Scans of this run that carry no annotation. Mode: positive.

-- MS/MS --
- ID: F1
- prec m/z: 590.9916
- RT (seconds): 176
# mz	Relative
127.088	0.46
155.082	0.57
204.136	0.93
226.117	0.30
242.120	0.31
268.129	0.37
311.172	0.42
313.185	0.30
396.186	0.32
400.254	0.41
447.753	0.36
457.276	1.00
458.279	0.28
467.261	0.37
493.240	0.36
495.249	0.32
556.339	0.30
564.306	0.31

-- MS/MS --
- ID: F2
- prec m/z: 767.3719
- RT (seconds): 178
# mz	Relative
185.094	0.12
232.139	0.12
303.172	0.18
313.112	0.23
412.215	0.14
515.202	0.13
544.284	1.00
545.287	0.44
554.223	0.15
572.233	0.12
602.311	0.14
667.307	0.22
685.312	0.20
686.317	0.18
691.343	0.16
748.376	0.50
749.369	0.23
767.370	0.43

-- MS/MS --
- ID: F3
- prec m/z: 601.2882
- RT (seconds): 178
# mz	Relative
120.080	0.33
129.103	0.42
155.084	0.42
171.075	1.00
183.115	0.30
204.135	0.28
205.067	0.24
226.157	0.41
242.145	0.43
268.127	0.24
270.139	0.43
339.162	0.33
396.191	0.50
470.275	0.30
564.291	0.30
581.311	0.68
593.277	0.31
601.292	0.25

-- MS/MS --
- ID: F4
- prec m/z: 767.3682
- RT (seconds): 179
# mz	Relative
232.142	0.19
242.115	0.12
303.178	0.18
313.113	0.16
331.118	0.09
513.269	0.10
515.209	0.11
544.286	1.00
545.290	0.31
554.203	0.10
572.222	0.09
685.320	0.15
686.307	0.08
691.356	0.18
692.355	0.08
748.381	0.48
749.375	0.18
767.366	0.24

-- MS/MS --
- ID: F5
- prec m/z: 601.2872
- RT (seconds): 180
# mz	Relative
120.081	0.36
129.100	0.31
141.098	0.26
143.082	0.26
155.079	0.26
171.077	1.00
183.115	0.42
205.068	0.35
226.156	0.31
229.154	0.26
268.133	0.25
311.172	0.21
339.162	0.29
352.133	0.33
396.195	0.62
417.179	0.26
470.270	0.23
581.296	0.29

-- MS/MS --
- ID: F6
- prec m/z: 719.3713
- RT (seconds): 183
# mz	Relative
155.083	0.24
159.077	0.17
175.120	0.24
187.073	0.58
258.107	0.36
268.132	0.21
284.121	0.22
285.150	0.18
315.132	0.32
412.190	0.30
474.229	1.00
475.236	0.24
562.309	0.25
562.814	0.33
644.340	0.72
645.338	0.30
695.343	0.20
719.382	0.30

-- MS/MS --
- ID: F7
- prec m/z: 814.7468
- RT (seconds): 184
# mz	Relative
155.081	0.22
226.118	0.46
329.194	0.24
382.209	0.16
400.229	0.17
477.260	0.92
477.763	0.33
499.216	0.22
505.777	0.38
506.269	0.32
528.289	0.56
541.293	0.17
629.338	1.00
630.340	0.32
724.332	0.22
728.405	0.29
785.425	0.77
786.425	0.24

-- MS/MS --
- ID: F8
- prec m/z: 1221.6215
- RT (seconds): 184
# mz	Relative
329.186	0.05
353.151	0.04
400.232	0.05
463.158	0.04
635.278	0.04
707.300	0.04
724.298	0.04
724.341	0.08
764.315	0.05
781.287	0.05
781.365	0.07
827.382	0.05
949.234	0.05
1028.475	0.04
1057.368	0.04
1102.926	0.05
1149.391	0.05
1221.622	1.00

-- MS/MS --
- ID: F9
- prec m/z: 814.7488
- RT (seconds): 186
# mz	Relative
155.079	0.26
187.073	0.30
224.100	0.27
226.118	0.62
283.143	0.27
477.260	0.77
477.767	0.44
483.248	0.28
499.218	0.33
505.772	0.36
528.291	0.66
629.339	1.00
630.338	0.36
724.333	0.29
728.400	0.27
781.345	0.26
785.429	0.75
786.442	0.29

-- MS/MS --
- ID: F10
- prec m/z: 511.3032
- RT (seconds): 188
# mz	Relative
128.108	0.22
136.075	0.17
141.102	0.15
173.125	0.38
175.092	0.14
175.120	0.51
176.126	0.16
183.148	1.00
184.151	0.19
201.125	0.41
211.142	0.57
227.102	0.19
230.154	0.14
272.177	0.13
287.144	0.14
384.184	0.49
401.212	0.37
497.257	0.13

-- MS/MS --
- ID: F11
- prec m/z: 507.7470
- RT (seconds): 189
# mz	Relative
129.105	0.06
136.077	0.15
141.103	0.04
156.099	0.06
183.112	0.05
201.124	1.00
202.124	0.09
212.142	0.05
217.082	0.11
229.117	0.13
230.148	0.08
251.101	0.05
294.144	0.11
343.231	0.04
380.148	0.10

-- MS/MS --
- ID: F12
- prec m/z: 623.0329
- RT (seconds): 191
# mz	Relative
287.948	0.05
289.942	0.07
290.927	0.05
331.952	0.12
351.962	0.07
353.960	0.07
393.970	0.28
413.975	0.14
415.972	0.10
455.991	0.17
457.984	0.07
475.994	0.25
477.988	0.39
478.983	0.05
540.007	1.00
541.008	0.13
558.017	0.34
623.034	0.87

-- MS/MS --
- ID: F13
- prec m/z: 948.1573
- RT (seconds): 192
# mz	Relative
183.151	0.17
311.172	0.31
329.181	0.21
341.219	0.17
426.235	0.22
438.276	0.16
511.320	0.17
521.293	0.22
539.314	0.70
578.329	0.16
596.347	0.34
681.430	0.28
691.410	0.36
692.411	0.21
709.426	1.00
710.436	0.34
711.424	0.16
948.165	0.76

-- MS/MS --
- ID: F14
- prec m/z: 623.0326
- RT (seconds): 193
# mz	Relative
269.937	0.05
287.947	0.05
289.943	0.09
290.929	0.05
291.941	0.05
331.952	0.12
351.961	0.10
373.967	0.06
393.970	0.21
413.976	0.12
415.972	0.14
455.986	0.17
475.993	0.20
477.988	0.37
540.006	0.97
541.009	0.14
558.017	0.33
623.033	1.00

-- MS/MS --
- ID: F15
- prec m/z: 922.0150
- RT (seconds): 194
# mz	Relative
155.086	0.10
204.122	0.11
225.163	0.16
226.121	0.17
296.197	0.08
320.166	0.08
358.157	0.08
433.186	0.07
457.291	0.08
481.270	0.11
509.277	0.12
609.335	0.08
689.301	0.10
842.338	0.08
846.371	0.08
871.421	0.07
920.474	0.11
922.015	1.00

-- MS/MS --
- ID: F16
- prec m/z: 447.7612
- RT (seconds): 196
# mz	Relative
112.084	0.42
120.083	0.37
136.076	0.27
143.078	0.41
143.119	1.00
173.128	0.28
201.128	0.29
226.122	0.27
299.170	0.81
299.674	0.29
325.165	0.37
341.669	0.30
342.192	0.42
348.704	0.42
377.724	0.39
413.197	0.26
427.270	0.40
438.210	0.56

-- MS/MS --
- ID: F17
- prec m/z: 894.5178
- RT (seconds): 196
# mz	Relative
112.071	0.03
131.086	0.02
155.085	0.02
174.096	0.02
187.110	0.02
312.140	0.02
318.134	0.02
414.226	0.02
438.200	0.02
438.226	0.02
495.237	0.02
570.317	0.03
580.327	0.02
608.317	0.02
764.379	0.02
764.424	0.02
866.517	0.02
894.520	1.00

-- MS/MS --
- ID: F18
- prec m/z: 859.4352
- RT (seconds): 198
# mz	Relative
129.108	0.09
130.090	0.06
171.074	0.12
226.117	0.08
284.166	0.07
399.186	0.19
400.187	0.08
456.196	0.11
509.260	0.07
527.242	0.09
576.279	0.09
655.340	0.15
656.354	0.12
703.338	0.07
712.363	0.07
831.431	0.12
841.413	0.07
859.431	1.00

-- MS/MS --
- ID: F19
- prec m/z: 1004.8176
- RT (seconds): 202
# mz	Relative
175.121	0.09
204.097	0.07
256.086	0.06
268.168	0.08
303.162	0.08
400.151	0.09
416.227	1.00
417.227	0.24
418.161	0.25
529.301	0.07
586.330	0.18
587.330	0.09
590.287	0.07
756.292	0.06
756.318	0.08
813.313	0.08
813.350	0.09
903.475	0.18

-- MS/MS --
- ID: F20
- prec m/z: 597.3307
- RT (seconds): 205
# mz	Relative
143.118	0.14
147.075	0.26
155.083	0.09
171.078	0.22
171.113	0.15
183.148	0.14
268.128	0.11
272.160	0.09
311.173	0.21
315.165	0.29
339.167	0.26
372.184	0.09
396.191	0.11
408.226	0.11
485.235	1.00
486.239	0.27
511.310	0.10
539.316	0.13

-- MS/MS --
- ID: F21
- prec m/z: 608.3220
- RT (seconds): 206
# mz	Relative
143.119	1.00
147.077	0.17
155.083	0.14
171.081	0.25
171.116	0.47
183.147	0.24
254.156	0.15
268.167	0.16
272.168	0.24
279.119	0.19
301.189	0.15
311.176	0.28
312.173	0.15
315.167	0.22
329.180	0.15
485.236	0.31
486.245	0.15
507.213	0.28

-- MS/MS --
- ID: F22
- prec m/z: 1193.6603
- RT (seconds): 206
# mz	Relative
312.171	0.04
369.202	0.06
431.207	0.05
485.130	0.05
485.234	1.00
486.237	0.40
539.327	0.06
568.346	0.04
596.333	0.05
652.271	0.05
665.156	0.05
681.430	0.05
691.383	0.05
691.427	0.10
709.449	0.21
710.415	0.08
1092.737	0.04
1193.660	0.45

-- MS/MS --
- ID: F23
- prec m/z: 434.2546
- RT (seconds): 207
# mz	Relative
110.072	0.37
112.085	0.38
120.085	0.45
129.102	0.47
143.089	0.54
143.121	0.66
156.108	0.39
157.101	0.39
165.065	0.54
171.079	1.00
183.155	0.34
245.114	0.93
284.159	0.43
310.177	0.35
335.199	0.41
377.715	0.46
423.223	0.42
424.251	0.34

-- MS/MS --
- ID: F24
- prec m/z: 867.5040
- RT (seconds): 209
# mz	Relative
115.083	0.02
127.089	0.02
155.074	0.02
183.152	0.03
242.117	0.02
245.108	0.03
249.117	0.02
400.168	0.02
423.230	0.04
424.223	0.02
720.396	0.02
737.305	0.02
737.397	0.04
839.495	0.05
849.507	0.03
850.480	0.03
864.408	0.02
867.509	1.00

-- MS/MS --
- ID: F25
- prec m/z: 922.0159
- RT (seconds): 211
# mz	Relative
102.059	0.05
136.073	0.06
155.069	0.05
173.104	0.05
244.177	0.04
302.144	0.05
408.175	0.05
447.202	0.05
489.076	0.05
492.006	0.05
513.246	0.05
571.260	0.05
629.341	0.04
698.137	0.05
711.847	0.05
756.957	0.05
803.072	0.05
922.017	1.00

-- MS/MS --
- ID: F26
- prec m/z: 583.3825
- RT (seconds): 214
# mz	Relative
127.087	0.15
132.103	0.04
155.080	0.26
156.084	0.04
157.136	0.28
171.116	0.05
183.148	0.13
185.132	0.35
229.157	1.00
230.155	0.19
240.174	0.07
242.149	0.09
253.191	0.06
284.193	0.05
286.174	0.39
287.184	0.12
298.214	0.07
583.379	0.07

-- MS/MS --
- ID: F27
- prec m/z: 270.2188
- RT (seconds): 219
# mz	Relative
110.076	0.09
124.073	0.07
134.058	0.05
136.085	0.11
136.114	0.06
137.094	0.05
140.087	0.07
167.122	0.09
168.119	0.06
172.068	0.05
184.145	0.05
192.145	0.13
193.116	0.06
210.161	1.00
211.163	0.10
233.196	0.05
236.932	0.05
270.217	0.09

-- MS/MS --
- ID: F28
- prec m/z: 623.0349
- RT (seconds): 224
# mz	Relative
289.944	0.07
329.955	0.05
331.953	0.15
333.949	0.06
351.960	0.08
353.952	0.05
393.973	0.20
413.975	0.15
415.975	0.17
455.985	0.17
457.987	0.06
475.996	0.25
477.989	0.37
478.985	0.05
540.006	1.00
541.008	0.12
558.018	0.33
623.034	0.84

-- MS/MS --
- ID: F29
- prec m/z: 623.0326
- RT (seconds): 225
# mz	Relative
269.944	0.05
287.947	0.05
289.944	0.09
291.941	0.05
331.952	0.10
349.966	0.05
351.959	0.09
393.972	0.22
413.976	0.18
415.973	0.18
455.988	0.25
457.985	0.06
475.996	0.24
477.991	0.39
540.009	1.00
541.009	0.11
558.021	0.40
623.034	0.87

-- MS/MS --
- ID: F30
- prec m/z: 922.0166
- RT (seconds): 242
# mz	Relative
140.052	0.06
175.113	0.06
187.106	0.12
221.114	0.06
226.111	0.08
300.157	0.07
309.161	0.06
381.209	0.08
384.213	0.07
419.248	0.08
437.217	0.06
479.235	0.07
494.278	0.06
503.257	0.06
530.250	0.09
558.235	0.09
660.296	0.07
922.006	1.00

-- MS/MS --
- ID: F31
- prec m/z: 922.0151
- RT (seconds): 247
# mz	Relative
134.061	0.06
147.086	0.07
185.079	0.06
229.129	0.06
245.091	0.06
280.139	0.05
317.212	0.06
348.168	0.06
349.000	0.06
371.200	0.07
388.183	0.06
491.157	0.06
549.115	0.06
849.885	0.06
893.476	0.06
895.898	0.05
905.468	0.05
922.015	1.00

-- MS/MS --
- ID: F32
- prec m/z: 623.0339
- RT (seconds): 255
# mz	Relative
289.945	0.09
291.938	0.08
331.953	0.16
351.961	0.11
353.956	0.06
373.961	0.07
393.964	0.24
395.968	0.06
413.975	0.17
415.971	0.18
455.987	0.21
457.983	0.07
475.996	0.25
477.989	0.46
540.007	1.00
541.006	0.12
558.018	0.41
623.033	0.95

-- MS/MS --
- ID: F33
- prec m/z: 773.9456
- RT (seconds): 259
# mz	Relative
337.255	0.19
338.255	0.05
462.267	1.00
463.270	0.29
464.266	0.08
480.276	0.44
481.282	0.13
482.283	0.04
498.288	0.28
499.288	0.08
516.299	0.09

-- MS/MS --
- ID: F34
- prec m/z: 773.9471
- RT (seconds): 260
# mz	Relative
337.254	0.20
338.257	0.05
462.175	0.06
462.268	1.00
463.267	0.33
464.242	0.07
480.277	0.39
481.279	0.13
498.288	0.26
499.294	0.08
516.299	0.09

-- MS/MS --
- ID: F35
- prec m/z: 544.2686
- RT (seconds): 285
# mz	Relative
109.041	0.03
142.943	0.04
147.120	0.03
166.069	0.03
184.071	0.03
244.167	0.03
259.092	0.03
274.194	0.03
373.041	0.03
426.311	0.03
451.256	0.03
461.325	0.16
462.260	0.05
462.325	0.17
512.180	0.03
528.251	0.03
542.219	0.03
544.269	1.00

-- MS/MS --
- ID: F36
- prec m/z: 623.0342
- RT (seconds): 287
# mz	Relative
289.944	0.08
331.955	0.12
333.951	0.08
351.964	0.11
353.959	0.06
393.969	0.27
413.974	0.16
415.970	0.15
455.988	0.22
457.986	0.07
475.995	0.25
477.992	0.48
478.985	0.07
540.006	1.00
541.006	0.14
558.019	0.42
559.019	0.07
623.033	0.94

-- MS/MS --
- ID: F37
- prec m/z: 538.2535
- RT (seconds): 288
# mz	Relative
148.007	0.05
241.114	0.04
253.196	0.04
399.316	0.08
401.216	0.04
401.313	0.04
413.177	0.04
441.298	0.04
443.291	0.04
459.300	0.07
461.326	0.09
475.271	0.05
502.225	0.17
503.247	0.04
520.242	0.37
521.249	0.05
522.228	0.05
538.252	1.00

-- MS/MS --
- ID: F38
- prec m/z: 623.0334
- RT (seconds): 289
# mz	Relative
287.951	0.07
289.943	0.07
291.939	0.06
331.956	0.15
333.955	0.06
351.961	0.11
353.955	0.08
393.969	0.19
413.978	0.15
415.973	0.16
455.987	0.22
457.983	0.07
475.997	0.23
477.988	0.37
540.007	1.00
541.009	0.14
558.019	0.33
623.034	0.86

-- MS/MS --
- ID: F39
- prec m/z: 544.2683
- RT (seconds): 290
# mz	Relative
113.089	0.03
149.065	0.05
149.132	0.03
236.074	0.03
255.026	0.03
255.211	0.03
291.207	0.03
399.318	0.03
403.341	0.03
457.337	0.04
461.328	0.03
475.350	0.06
476.334	0.04
510.273	0.04
524.242	0.03
538.296	0.03
541.287	0.03
544.272	1.00

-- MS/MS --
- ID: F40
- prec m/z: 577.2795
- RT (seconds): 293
# mz	Relative
111.032	0.02
142.940	0.23
144.920	0.03
147.106	0.03
155.087	0.02
159.123	0.02
165.110	0.02
184.078	0.03
185.136	0.03
198.061	0.02
270.146	0.02
303.176	0.02
334.327	0.05
414.174	0.03
457.330	0.03
538.272	0.02
562.380	0.03
577.279	1.00

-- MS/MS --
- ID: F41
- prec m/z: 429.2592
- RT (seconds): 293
# mz	Relative
105.063	0.02
111.022	0.02
114.067	0.03
120.081	0.02
134.104	0.02
146.065	0.02
147.097	0.02
194.095	0.02
215.170	0.02
223.076	0.02
248.085	0.02
285.711	0.02
385.178	0.02
387.144	0.02
387.184	0.03
411.259	0.06
412.262	0.02
429.260	1.00

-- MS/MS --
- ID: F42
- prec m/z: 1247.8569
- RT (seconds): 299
# mz	Relative
373.272	0.12
374.277	0.05
426.320	0.09
427.323	0.05
431.275	1.00
432.279	0.26
433.281	0.04
449.287	0.14
818.582	0.04
839.565	0.44
840.568	0.24
841.574	0.06

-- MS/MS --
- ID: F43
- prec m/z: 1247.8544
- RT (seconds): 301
# mz	Relative
373.274	0.07
374.270	0.05
426.320	0.07
427.320	0.05
431.172	0.05
431.273	1.00
432.271	0.31
433.274	0.06
449.281	0.08
839.565	0.35
840.566	0.15
841.562	0.04

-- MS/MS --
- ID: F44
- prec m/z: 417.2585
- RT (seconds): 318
# mz	Relative
107.045	0.07
119.088	0.08
143.090	0.08
169.108	0.09
181.109	0.07
185.116	0.07
231.055	0.06
237.167	0.07
252.187	0.09
254.198	0.07
331.173	0.06
357.197	0.16
375.205	0.24
381.210	0.14
399.241	0.07
415.208	0.16
415.250	0.08
417.259	1.00

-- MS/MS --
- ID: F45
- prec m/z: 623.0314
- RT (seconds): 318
# mz	Relative
204.974	0.07
287.946	0.08
289.942	0.10
291.937	0.07
331.951	0.12
351.959	0.11
353.952	0.06
393.970	0.30
413.975	0.19
415.973	0.18
455.982	0.20
457.982	0.09
475.997	0.27
477.992	0.41
540.005	1.00
541.009	0.14
558.015	0.36
623.033	0.87

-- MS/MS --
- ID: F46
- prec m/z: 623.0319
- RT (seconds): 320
# mz	Relative
125.993	0.05
269.933	0.05
287.946	0.06
289.942	0.07
331.956	0.13
351.960	0.07
393.971	0.21
413.975	0.14
415.974	0.12
455.983	0.14
457.984	0.08
475.994	0.25
477.988	0.29
540.007	1.00
541.011	0.11
557.951	0.06
558.012	0.26
623.034	0.81

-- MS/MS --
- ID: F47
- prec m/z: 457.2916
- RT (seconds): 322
# mz	Relative
163.077	0.03
200.178	0.04
264.179	0.04
314.226	0.03
397.207	0.04
398.199	0.04
399.206	0.03
405.166	0.04
413.265	0.13
414.176	0.04
414.248	0.05
414.288	0.05
415.216	0.05
417.193	0.05
417.227	0.12
418.233	0.04
455.246	0.04
457.292	1.00

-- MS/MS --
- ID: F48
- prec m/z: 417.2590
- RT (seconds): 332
# mz	Relative
104.104	0.05
129.074	0.04
131.089	0.04
145.107	0.05
157.100	0.05
159.118	0.04
188.119	0.04
201.167	0.04
216.108	0.04
330.182	0.04
357.215	0.05
375.197	0.15
377.217	0.05
379.177	0.04
415.211	0.09
415.252	0.06
415.298	0.05
417.257	1.00

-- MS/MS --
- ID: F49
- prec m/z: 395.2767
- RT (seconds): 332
# mz	Relative
95.054	0.09
117.072	0.08
135.085	0.08
138.102	0.07
147.089	0.15
161.133	0.11
176.074	0.06
184.063	0.07
187.148	0.09
191.120	0.06
199.151	0.06
217.126	0.08
231.058	0.08
265.070	0.07
273.100	0.06
353.216	0.11
380.321	0.06
395.272	1.00

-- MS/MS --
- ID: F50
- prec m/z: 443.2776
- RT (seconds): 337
# mz	Relative
176.102	0.05
190.086	0.05
208.086	0.06
219.140	0.06
221.154	0.05
317.182	0.05
357.270	0.05
383.195	0.07
399.216	0.08
399.256	0.06
401.174	0.05
401.214	0.06
402.228	0.07
407.222	0.05
440.253	0.07
440.291	0.06
441.293	0.09
443.279	1.00

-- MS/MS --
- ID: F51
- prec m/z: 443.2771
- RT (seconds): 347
# mz	Relative
133.104	0.05
145.102	0.04
176.109	0.04
199.139	0.04
213.169	0.03
237.157	0.04
352.268	0.04
380.227	0.04
380.264	0.04
383.228	0.03
385.214	0.05
401.225	0.16
402.204	0.05
403.245	0.05
407.190	0.04
409.312	0.03
441.253	0.05
443.277	1.00

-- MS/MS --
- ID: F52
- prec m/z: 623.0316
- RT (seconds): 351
# mz	Relative
287.949	0.08
289.944	0.09
291.936	0.06
331.957	0.13
351.955	0.10
353.953	0.08
393.971	0.22
413.979	0.14
415.973	0.18
455.991	0.32
457.983	0.07
475.995	0.25
477.989	0.41
540.003	1.00
541.007	0.14
558.016	0.26
559.026	0.07
623.031	0.94

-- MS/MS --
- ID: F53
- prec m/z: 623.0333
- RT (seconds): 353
# mz	Relative
184.076	0.07
269.931	0.07
287.945	0.10
289.946	0.09
331.956	0.16
351.962	0.11
353.951	0.07
393.970	0.23
413.982	0.17
415.974	0.20
455.983	0.21
457.983	0.09
475.994	0.28
477.991	0.28
540.006	1.00
541.004	0.13
558.019	0.31
623.031	0.86

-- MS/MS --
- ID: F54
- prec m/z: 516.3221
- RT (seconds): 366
# mz	Relative
104.108	0.99
105.109	0.05
125.001	0.19
140.069	0.07
184.074	1.00
185.080	0.05
457.273	0.06
480.335	0.05
516.315	0.28

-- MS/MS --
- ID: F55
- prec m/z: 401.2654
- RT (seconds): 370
# mz	Relative
95.058	0.11
112.088	0.09
117.070	0.04
127.081	0.05
146.103	0.03
155.087	0.04
157.109	0.03
185.104	0.05
187.146	0.04
236.169	0.03
247.154	0.03
253.205	0.03
318.200	0.03
359.164	0.05
359.220	0.08
363.189	0.03
399.159	0.04
401.265	1.00

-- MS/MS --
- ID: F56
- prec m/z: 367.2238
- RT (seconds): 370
# mz	Relative
97.065	0.07
105.059	0.06
111.070	0.06
112.089	0.06
131.093	0.06
147.121	0.07
157.078	0.06
171.118	0.09
172.127	0.06
177.138	0.06
183.118	0.06
194.129	0.06
218.126	0.08
264.256	0.07
347.256	0.17
365.115	0.07
365.223	0.27
365.268	1.00

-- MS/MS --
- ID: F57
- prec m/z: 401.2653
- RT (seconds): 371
# mz	Relative
95.056	0.05
105.069	0.06
112.081	0.05
117.067	0.06
131.089	0.04
145.099	0.10
157.103	0.10
184.077	0.05
199.149	0.06
209.135	0.04
294.892	0.04
309.942	0.04
357.192	0.04
359.191	0.08
359.222	0.12
360.198	0.06
399.245	0.12
401.261	1.00

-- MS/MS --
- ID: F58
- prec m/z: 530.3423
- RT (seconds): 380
# mz	Relative
96.089	0.05
99.059	0.06
104.108	0.46
125.001	0.31
137.046	0.04
146.985	0.14
169.114	0.04
184.074	0.48
193.076	0.05
249.165	0.08
266.188	0.05
372.323	0.05
399.296	0.05
471.162	0.06
471.285	1.00
472.291	0.22
473.279	0.07
494.380	0.07

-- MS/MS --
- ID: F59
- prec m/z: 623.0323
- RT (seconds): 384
# mz	Relative
289.950	0.07
331.955	0.08
351.961	0.08
353.959	0.05
373.961	0.05
393.971	0.23
395.957	0.06
413.975	0.17
415.970	0.08
455.984	0.25
457.985	0.08
476.000	0.19
477.991	0.42
540.005	1.00
540.995	0.10
558.021	0.29
559.021	0.06
623.031	0.84

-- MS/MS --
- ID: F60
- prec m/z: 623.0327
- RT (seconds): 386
# mz	Relative
269.937	0.06
289.940	0.08
291.943	0.06
331.954	0.18
351.962	0.09
393.973	0.24
395.974	0.06
413.981	0.12
415.976	0.16
455.992	0.23
457.988	0.07
475.996	0.27
477.989	0.37
539.891	0.07
540.005	1.00
541.014	0.10
558.015	0.39
623.033	0.89

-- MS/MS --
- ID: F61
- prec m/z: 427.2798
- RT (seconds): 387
# mz	Relative
150.121	0.06
165.129	0.06
166.045	0.06
172.072	0.06
184.075	0.07
193.119	0.05
195.108	0.06
198.118	0.05
305.275	0.06
315.187	0.05
346.320	0.05
368.228	0.07
382.241	0.06
385.227	0.20
425.263	0.10
427.278	1.00

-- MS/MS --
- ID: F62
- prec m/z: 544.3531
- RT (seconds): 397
# mz	Relative
104.108	0.79
124.973	0.05
125.001	0.24
184.074	1.00
185.079	0.05
508.367	0.05
544.353	0.31

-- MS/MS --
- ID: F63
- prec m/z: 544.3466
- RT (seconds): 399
# mz	Relative
103.079	0.04
104.108	1.00
105.097	0.05
120.966	0.04
125.000	0.20
125.135	0.04
181.020	0.06
184.073	0.98
185.086	0.04
185.138	0.04
196.141	0.04
201.124	0.04
383.195	0.04
408.192	0.04
434.364	0.05
508.387	0.07
542.319	0.04
544.340	0.23

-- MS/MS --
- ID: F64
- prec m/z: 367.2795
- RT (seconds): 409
# mz	Relative
108.090	0.03
109.104	0.06
110.106	0.03
127.013	0.04
131.080	0.03
132.081	0.03
137.061	0.05
141.058	0.03
157.108	0.03
158.062	0.03
171.118	0.05
172.086	0.03
184.072	0.07
193.151	0.03
197.139	0.03
221.052	0.03
367.277	1.00

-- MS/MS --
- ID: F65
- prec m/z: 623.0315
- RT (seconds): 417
# mz	Relative
289.942	0.09
291.941	0.09
331.954	0.15
353.962	0.09
393.973	0.37
413.981	0.17
415.946	0.10
415.977	0.22
416.959	0.07
455.988	0.19
475.992	0.23
477.989	0.44
478.990	0.08
540.007	1.00
541.010	0.13
557.968	0.11
558.022	0.38
623.036	0.95

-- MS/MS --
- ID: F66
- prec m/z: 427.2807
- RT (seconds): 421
# mz	Relative
100.080	0.05
167.062	0.04
178.098	0.05
191.115	0.06
210.118	0.05
249.141	0.05
265.089	0.05
266.142	0.05
299.183	0.05
366.327	0.05
367.188	0.04
383.215	0.10
385.230	0.16
425.263	0.40
427.280	1.00

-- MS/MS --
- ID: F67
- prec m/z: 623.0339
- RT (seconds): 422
# mz	Relative
269.940	0.07
289.939	0.07
331.954	0.09
351.966	0.08
352.949	0.07
373.956	0.07
393.964	0.23
395.958	0.09
413.976	0.13
415.973	0.16
455.991	0.14
457.983	0.10
475.996	0.27
477.985	0.37
540.007	0.91
541.013	0.12
558.016	0.34
623.029	1.00

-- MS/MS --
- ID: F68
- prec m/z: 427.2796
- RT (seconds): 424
# mz	Relative
95.055	0.07
159.118	0.06
161.132	0.06
189.115	0.06
347.257	0.06
359.203	0.08
369.198	0.06
369.293	0.35
370.244	0.07
370.283	0.09
383.197	0.11
385.215	0.20
385.242	0.29
386.250	0.07
388.264	0.08
410.313	0.06
425.258	0.24
427.277	1.00

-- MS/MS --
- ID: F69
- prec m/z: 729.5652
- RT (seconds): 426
# mz	Relative
184.073	0.48
369.295	1.00
370.301	0.22
381.306	0.06
383.255	0.20
384.249	0.06
419.267	0.07
427.252	0.06
427.275	0.06

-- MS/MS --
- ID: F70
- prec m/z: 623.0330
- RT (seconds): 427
# mz	Relative
287.945	0.07
289.947	0.07
291.939	0.08
329.963	0.08
331.962	0.10
351.953	0.07
352.943	0.07
393.972	0.23
413.975	0.15
415.968	0.12
455.988	0.15
457.990	0.07
475.992	0.19
477.989	0.36
540.007	1.00
541.007	0.11
558.020	0.27
623.033	0.81

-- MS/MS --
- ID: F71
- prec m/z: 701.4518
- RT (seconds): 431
# mz	Relative
184.074	0.38
349.211	0.05
373.208	1.00
374.214	0.31
375.219	0.05

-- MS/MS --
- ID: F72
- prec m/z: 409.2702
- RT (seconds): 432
# mz	Relative
129.067	0.03
184.074	0.08
191.145	0.04
262.175	0.03
263.193	0.05
317.201	0.06
331.259	0.04
350.195	0.03
365.264	0.04
367.209	0.07
367.232	0.10
368.250	0.04
407.281	0.04
409.270	1.00

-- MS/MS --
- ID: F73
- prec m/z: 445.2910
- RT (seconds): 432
# mz	Relative
147.043	0.02
169.101	0.02
318.150	0.02
318.187	0.03
319.189	0.03
385.233	0.02
403.183	0.04
403.243	0.32
404.174	0.01
404.204	0.02
404.247	0.09
405.254	0.02
427.298	0.02
429.292	0.02
443.262	0.02
443.316	0.05
443.433	0.02
445.292	1.00

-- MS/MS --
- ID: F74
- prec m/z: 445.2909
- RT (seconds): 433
# mz	Relative
102.095	0.02
124.071	0.02
134.024	0.02
147.040	0.02
200.144	0.01
207.139	0.02
243.119	0.02
318.176	0.02
385.210	0.03
385.256	0.03
386.341	0.01
401.267	0.02
402.335	0.01
403.179	0.04
403.246	0.27
404.250	0.08
443.313	0.07
445.291	1.00

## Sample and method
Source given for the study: animalia
Acquired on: maXis
Preparation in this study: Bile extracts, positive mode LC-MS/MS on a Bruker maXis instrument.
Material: bile
Method: positive mode LC-MS/MS, maXis
Project: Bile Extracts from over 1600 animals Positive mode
